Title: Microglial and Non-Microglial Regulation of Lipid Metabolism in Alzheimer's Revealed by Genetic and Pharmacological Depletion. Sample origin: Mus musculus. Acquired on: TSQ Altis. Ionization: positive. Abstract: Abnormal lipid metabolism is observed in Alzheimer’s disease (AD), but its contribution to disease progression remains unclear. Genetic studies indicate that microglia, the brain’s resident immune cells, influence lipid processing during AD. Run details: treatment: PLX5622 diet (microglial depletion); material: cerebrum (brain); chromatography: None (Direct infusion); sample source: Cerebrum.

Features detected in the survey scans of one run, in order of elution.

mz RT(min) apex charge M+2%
976.9 0.53 2.9e5 - -
994.5 0.53 2.9e5 1 -
951.2 0.53 2.8e5 - -
636.2 0.53 2.3e5 - -
607.8 0.53 1.9e5 - -
567.0 0.55 2.5e5 - -
938.9 0.55 2.2e5 - -
644.0 0.55 1.8e5 - -
546.7 0.55 1.6e5 - -
591.4 0.57 2.2e5 - -
917.2 0.58 2.9e5 - -
933.1 0.58 2.8e5 1 -
959.8 0.58 2.6e5 - -
588.5 0.58 2.1e5 - -
953.5 0.60 2.8e5 - -
908.0 0.60 2.7e5 - -
997.9 0.60 2.7e5 - -
951.7 0.60 2.6e5 - -
567.5 0.60 2.5e5 - -
893.8 0.60 2.4e5 - -
568.3 0.60 2.4e5 - -
891.8 0.60 2.4e5 - -
556.2 0.60 2.0e5 - -
583.9 0.60 1.7e5 - -
956.6 0.62 2.9e5 - -
939.4 0.62 2.9e5 - -
665.2 0.62 2.4e5 - -
896.0 0.62 2.4e5 - -
561.1 0.62 2.2e5 - -
512.0 0.62 1.4e5 - -
937.7 0.63 2.7e5 - -
985.8 0.63 2.6e5 - -
570.9 0.63 2.4e5 - -
563.6 0.63 2.3e5 - -
654.9 0.63 2.2e5 - -
877.9 0.65 2.9e5 - -
615.8 0.65 2.9e5 - -
965.9 0.65 2.5e5 - -
950.1 0.67 2.8e5 - -
664.0 0.67 2.3e5 - -
905.5 0.68 2.9e5 - -
929.5 0.68 2.8e5 - -
583.4 0.68 2.6e5 - -
938.2 0.68 2.6e5 - -
671.7 0.68 2.5e5 - -
949.1 0.68 2.5e5 - -
904.1 0.68 2.1e5 - -
891.0 0.70 2.9e5 - -
862.9 0.70 2.9e5 - -
647.0 0.70 2.4e5 - -
923.3 0.70 2.3e5 - -
608.3 0.70 1.7e5 - -
889.4 0.72 2.9e5 - -
988.6 0.72 2.8e5 - -
922.0 0.72 2.7e5 - -
895.0 0.72 2.7e5 - -
883.2 0.72 2.6e5 - -
678.0 0.72 2.5e5 - -
946.2 0.72 2.3e5 - -
994.8 0.73 2.9e5 - -
553.6 0.73 2.7e5 - -
660.1 0.73 2.7e5 - -
605.1 0.73 2.4e5 - -
606.4 0.73 2.0e5 - -
845.3 0.75 3.0e5 - -
913.1 0.75 3.0e5 - -
614.7 0.75 2.7e5 - -
955.4 0.75 2.7e5 - -
542.4 0.77 2.7e5 - -
590.2 0.77 2.4e5 - -
927.2 0.77 2.4e5 - -
982.4 0.78 2.9e5 - -
996.4 0.78 2.8e5 - -
939.0 0.78 2.7e5 - -
928.6 0.78 2.7e5 - -
643.4 0.78 2.6e5 - -
995.8 0.78 2.5e5 1 -
644.4 0.78 1.9e5 - -
967.8 0.80 2.9e5 - -
890.2 0.80 2.8e5 - -
947.9 0.80 2.7e5 1 -
991.2 0.80 2.6e5 - -
642.8 0.80 2.4e5 - -
860.1 0.82 2.8e5 - -
939.4 0.82 2.7e5 - -
858.9 0.82 2.6e5 - -
976.5 0.82 2.5e5 - -
873.4 0.83 3.0e5 - -
926.6 0.83 2.9e5 - -
944.8 0.83 2.7e5 - -
582.1 0.83 1.7e5 - -
953.0 0.85 2.7e5 - -
657.2 0.85 2.7e5 - -
974.4 0.85 2.6e5 - -
961.2 0.85 2.6e5 - -
659.1 0.85 2.6e5 - -
956.3 0.85 2.5e5 - -
557.4 0.85 2.2e5 - -
585.2 0.85 2.2e5 - -
878.9 0.87 2.9e5 - -
551.0 0.87 2.6e5 - -
636.9 0.87 2.6e5 - -
618.8 0.87 2.6e5 - -
627.0 0.87 2.5e5 - -
619.6 0.87 2.4e5 - -
612.2 0.87 1.1e5 - -
934.4 0.89 2.7e5 - -
968.5 0.89 2.5e5 - -
588.1 0.89 2.2e5 - -
648.9 0.89 2.2e5 - -
581.3 0.89 2.2e5 - -
641.1 0.89 2.1e5 - -
626.1 0.89 1.9e5 - -
945.4 0.90 2.6e5 - -
966.0 0.90 2.6e5 - -
998.8 0.90 2.4e5 - -
560.4 0.90 2.4e5 - -
611.6 0.90 2.0e5 - -
643.9 0.92 3.0e5 - -
565.1 0.92 2.9e5 - -
936.5 0.92 2.9e5 - -
515.2 0.92 2.8e5 - -
879.8 0.92 2.7e5 - -
958.2 0.92 2.7e5 - -
894.2 0.92 2.7e5 - -
558.7 0.92 2.3e5 - -
656.0 0.92 2.1e5 - -
586.9 0.92 2.1e5 - -
561.4 0.92 1.9e5 - -
584.2 0.92 1.4e5 - -
575.6 0.94 2.9e5 - -
869.2 0.94 2.4e5 - -
557.0 0.94 2.2e5 - -
671.7 0.94 2.0e5 - -
583.8 0.94 1.9e5 - -
685.3 0.95 2.9e5 - -
972.5 0.95 2.9e5 - -
978.4 0.95 2.9e5 - -
966.6 0.95 2.8e5 - -
994.0 0.95 2.7e5 - -
662.9 0.95 2.7e5 - -
661.9 0.95 2.6e5 - -
928.2 0.95 2.4e5 - -
684.3 0.95 1.9e5 - -
988.2 0.97 2.8e5 1 -
962.0 0.97 2.8e5 - -
933.6 0.97 2.7e5 - -
954.8 0.97 2.7e5 - -
651.9 0.97 2.4e5 - -
887.1 0.99 2.8e5 - -
908.7 0.99 2.8e5 - -
605.3 0.99 2.8e5 - -
611.2 0.99 2.5e5 - -
554.2 0.99 2.5e5 - -
616.0 0.99 2.0e5 - -
512.9 0.99 1.6e5 - -
944.6 1.00 2.9e5 - -
895.1 1.00 2.9e5 - -
998.6 1.00 2.8e5 - -
613.3 1.00 2.7e5 - -
959.1 1.00 2.6e5 - -
922.3 1.00 2.5e5 - -
657.2 1.00 1.9e5 - -
609.2 5.02 2.9e5 - -
968.9 5.02 2.7e5 - -
934.9 5.02 2.5e5 - -
981.5 5.02 2.5e5 - -
685.9 5.02 2.2e5 - -
990.3 5.02 2.1e5 - -
920.2 5.02 1.9e5 - -
629.2 5.04 2.6e5 - -
875.9 5.06 2.8e5 - -
974.6 5.06 2.8e5 - -
624.9 5.06 2.7e5 - -
990.0 5.06 2.7e5 - -
943.2 5.06 1.6e5 - -
945.0 5.08 3.0e5 - -
615.4 5.08 2.9e5 - -
903.3 5.08 2.7e5 - -
957.6 5.08 2.7e5 - -
962.5 5.08 2.5e5 - -
605.8 5.08 2.1e5 - -
628.1 5.08 1.8e5 - -
891.4 5.09 2.8e5 - -
863.9 5.09 2.7e5 - -
608.5 5.09 1.7e5 - -
610.7 5.09 1.4e5 - -
621.1 5.10 2.9e5 - -
956.2 5.10 2.5e5 - -
977.9 5.10 2.1e5 - -
665.7 5.10 1.8e5 - -
989.3 5.12 2.3e5 - -
941.4 5.13 2.9e5 - -
923.8 5.13 2.8e5 - -
910.2 5.13 2.8e5 - -
963.2 5.13 2.6e5 - -
635.7 5.13 2.2e5 - -
944.2 5.14 2.9e5 - -
908.8 5.14 2.8e5 - -
982.6 5.14 2.7e5 - -
924.2 5.16 2.6e5 - -
686.4 5.16 2.5e5 - -
968.8 5.16 2.4e5 - -
893.2 5.16 2.3e5 - -
965.0 5.16 2.1e5 - -
878.9 5.17 2.7e5 - -
954.1 5.17 2.5e5 - -
920.2 5.17 2.5e5 - -
919.3 5.17 2.5e5 - -
640.5 5.17 2.2e5 - -
961.5 5.18 2.9e5 - -
983.9 5.18 2.3e5 - -
998.4 5.20 2.8e5 - -
938.8 5.20 2.6e5 - -
953.6 5.20 2.5e5 - -
669.9 5.20 2.1e5 - -
952.1 5.21 2.9e5 - -
926.9 5.21 2.6e5 - -
951.3 5.21 2.1e5 - -
658.9 5.21 2.0e5 - -
658.1 5.21 2.0e5 - -
891.0 5.22 2.9e5 - -
986.7 5.22 2.9e5 - -
902.9 5.22 2.8e5 - -
977.5 5.22 2.7e5 - -
649.8 5.22 1.6e5 - -
937.4 5.24 2.7e5 - -
964.2 5.24 2.5e5 - -
663.3 5.24 2.4e5 - -
657.1 5.24 2.2e5 - -
881.8 5.25 2.9e5 - -
940.0 5.25 2.9e5 - -
927.4 5.25 2.7e5 - -
977.9 5.25 2.6e5 - -
667.0 5.25 2.4e5 - -
628.0 5.25 2.2e5 - -
949.1 5.26 2.9e5 - -
929.4 5.26 2.9e5 - -
714.1 5.26 2.8e5 - -
977.0 5.26 2.6e5 - -
922.4 5.26 2.6e5 - -
917.0 5.26 2.5e5 - -
612.2 5.28 2.0e5 - -
666.2 5.28 1.3e5 - -
728.9 5.29 2.7e5 - -
990.6 5.29 2.7e5 - -
985.8 5.29 2.7e5 - -
935.4 5.29 2.6e5 - -
672.3 5.29 2.4e5 - -
948.5 5.29 2.4e5 - -
966.1 5.29 2.1e5 - -
983.6 5.30 2.9e5 - -
941.0 5.30 2.5e5 - -
659.8 5.30 2.1e5 - -
941.8 5.32 2.7e5 - -
893.1 5.32 2.5e5 - -
661.1 5.32 2.2e5 - -
617.0 5.32 2.1e5 - -
889.4 5.33 3.0e5 1 -
962.8 5.33 2.9e5 - -
863.6 5.33 2.9e5 - -
913.1 5.33 2.6e5 - -
604.3 5.34 2.9e5 - -
943.2 5.34 2.8e5 - -
982.1 5.34 2.7e5 - -
928.3 5.34 2.6e5 - -
626.8 5.34 1.8e5 - -
605.8 5.34 1.6e5 - -
879.3 5.36 2.4e5 - -
608.3 5.36 2.1e5 - -
911.3 5.37 2.8e5 - -
990.3 5.37 2.4e5 - -
930.2 5.37 2.4e5 - -
670.9 5.37 1.8e5 - -
927.7 5.38 2.9e5 - -
647.3 5.38 2.8e5 - -
875.8 5.38 2.8e5 - -
663.6 5.38 2.3e5 - -
664.5 5.38 2.0e5 - -
928.9 5.40 2.8e5 - -
937.0 5.40 2.7e5 - -
983.0 5.40 2.6e5 - -
940.0 5.40 2.4e5 - -
999.5 5.40 2.0e5 - -
877.2 5.41 3.0e5 - -
888.8 5.41 2.9e5 - -
878.0 5.41 2.7e5 - -
686.9 5.41 2.6e5 - -
933.1 5.41 2.4e5 - -
665.4 5.41 1.9e5 - -
637.8 5.41 1.3e5 - -
919.0 5.42 2.9e5 - -
925.2 5.42 2.5e5 - -
619.1 5.44 2.7e5 - -
908.6 5.44 2.7e5 - -
660.2 5.44 2.4e5 - -
607.8 5.44 1.3e5 - -
979.3 5.45 2.8e5 - -
622.4 5.45 2.7e5 - -
902.0 5.45 2.7e5 - -
946.6 5.45 2.4e5 - -
874.1 5.46 2.9e5 - -
611.4 5.46 2.9e5 - -
984.3 5.46 2.5e5 - -
953.0 5.46 2.2e5 - -
640.7 5.46 2.2e5 - -
664.9 5.46 2.1e5 - -
894.2 5.48 2.9e5 - -
985.3 5.48 2.8e5 - -
636.5 5.48 2.1e5 - -
970.1 5.49 3.0e5 - -
951.2 5.49 2.7e5 - -
635.3 5.49 2.4e5 - -
671.1 5.49 2.3e5 - -
926.5 5.50 2.8e5 - -
888.0 5.50 2.7e5 - -
989.1 5.50 2.4e5 - -
937.3 5.50 2.3e5 - -
713.8 5.50 2.2e5 - -
922.0 5.50 2.0e5 - -
605.1 5.50 1.5e5 - -
963.6 5.52 2.7e5 - -
880.1 5.52 2.6e5 - -
922.8 5.52 2.3e5 - -
664.0 5.52 2.3e5 - -
656.6 5.52 2.2e5 - -
929.4 5.52 2.1e5 - -
622.6 5.52 1.6e5 - -
650.6 5.53 1.8e5 - -
872.9 5.54 2.7e5 - -
686.6 5.54 2.6e5 - -
907.2 5.54 2.2e5 - -
665.5 5.54 2.1e5 - -
620.1 5.56 2.2e5 - -
658.0 5.56 1.9e5 - -
940.4 5.57 3.0e5 - -
987.6 5.57 2.9e5 - -
949.9 5.57 2.8e5 - -
975.9 5.57 2.6e5 - -
939.0 5.57 2.3e5 - -
620.4 5.57 2.0e5 - -
620.9 5.58 3.0e5 - -
953.8 5.58 2.9e5 1 -
894.0 5.58 2.9e5 - -
919.7 5.58 2.7e5 - -
944.2 5.58 2.7e5 - -
637.0 5.58 2.5e5 - -
941.9 5.58 2.4e5 - -
607.3 5.58 1.9e5 - -
912.1 5.58 1.6e5 - -
946.2 5.60 3.0e5 - -
932.3 5.60 2.8e5 - -
967.7 5.60 2.7e5 - -
958.4 5.60 2.6e5 - -
928.3 5.60 2.6e5 - -
945.1 5.61 3.0e5 - -
961.6 5.61 2.7e5 - -
959.8 5.61 2.6e5 - -
904.2 5.61 2.4e5 - -
601.9 5.61 2.3e5 - -
978.0 5.61 2.3e5 - -
891.1 5.62 2.7e5 - -
685.5 5.62 2.4e5 - -
625.6 5.62 2.4e5 - -
636.6 5.62 1.8e5 - -
921.6 5.64 2.8e5 - -
951.7 5.64 2.6e5 - -
997.9 5.64 2.6e5 - -
981.0 5.64 2.5e5 - -
616.0 5.64 2.5e5 - -
659.9 5.64 2.3e5 - -
903.2 5.65 2.9e5 - -
609.4 5.65 2.7e5 - -
634.0 5.65 2.5e5 - -
646.9 5.65 2.3e5 - -
937.7 5.66 3.0e5 - -
995.4 5.66 2.7e5 - -
618.4 5.66 2.5e5 - -
987.1 5.66 2.2e5 - -
883.2 5.66 1.7e5 - -
887.0 5.68 2.3e5 - -
925.2 5.68 1.6e5 - -
982.8 5.69 2.8e5 - -
981.6 5.69 2.5e5 - -
661.2 5.70 2.8e5 - -
702.4 5.70 2.7e5 - -
668.0 5.70 2.5e5 - -
612.5 5.70 2.2e5 - -
967.3 5.70 2.1e5 - -
664.9 5.70 2.0e5 - -
655.0 5.70 1.9e5 - -
902.0 5.72 3.0e5 - -
985.6 5.72 2.9e5 - -
931.9 5.72 2.8e5 - -
935.5 5.73 2.8e5 - -
974.3 5.73 2.7e5 - -
998.3 5.73 2.6e5 - -
616.5 5.73 2.5e5 - -
642.0 5.73 1.8e5 - -
606.1 5.73 1.8e5 - -
